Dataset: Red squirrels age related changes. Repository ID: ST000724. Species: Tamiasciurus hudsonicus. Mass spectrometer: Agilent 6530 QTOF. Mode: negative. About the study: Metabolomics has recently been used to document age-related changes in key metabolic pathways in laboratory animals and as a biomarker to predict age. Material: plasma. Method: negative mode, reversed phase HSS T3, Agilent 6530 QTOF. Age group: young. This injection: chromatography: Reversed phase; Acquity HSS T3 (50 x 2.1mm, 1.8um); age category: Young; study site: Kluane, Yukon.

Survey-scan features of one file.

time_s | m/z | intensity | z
1328 | 297.396 | 1.8e3 | -
1328 | 401.291 | 1.7e3 | -
1328 | 382.182 | 4.6e3 | -
1328 | 619.492 | 3.5e3 | 1
1328 | 699.436 | 3.3e3 | -
1328 | 951.679 | 2.1e3 | -
1328 | 447.189 | 1.9e3 | -
1328 | 655.445 | 1.4e3 | -
1329 | 386.198 | 4.3e3 | 1
1329 | 653.442 | 2.5e3 | -
1329 | 652.438 | 2.8e3 | -
1329 | 866.590 | 2.4e3 | 1
1329 | 840.534 | 2.2e3 | -
1330 | 528.310 | 3.8e3 | -
1330 | 798.524 | 3.0e3 | 1
1330 | 674.280 | 2.1e3 | 1
1330 | 602.304 | 1.9e3 | 1
1330 | 279.232 | 1.5e3 | -
1330 | 656.318 | 4.3e3 | 1
1330 | 977.563 | 3.6e3 | 1
1330 | 399.186 | 3.0e3 | 1
1330 | 953.567 | 2.9e3 | 1
1331 | 337.233 | 5.2e3 | 1
1331 | 544.268 | 5.1e3 | -
1331 | 568.271 | 3.7e3 | 1
1331 | 490.297 | 1.2e3 | -
1331 | 469.318 | 2.9e3 | -
1331 | 295.228 | 2.7e3 | -
1331 | 526.295 | 2.4e3 | -
1331 | 792.573 | 2.2e3 | 1
1331 | 428.187 | 1.7e3 | -
1331 | 440.187 | 1.4e3 | -
1332 | 480.311 | 5.6e3 | -
1332 | 626.276 | 5.0e3 | 1
1332 | 333.219 | 4.0e3 | -
1332 | 451.306 | 2.4e3 | -
1332 | 357.218 | 1.9e3 | -
1332 | 614.334 | 1.9e3 | -
1332 | 670.289 | 1.6e3 | -
1332 | 225.186 | 1.5e3 | -
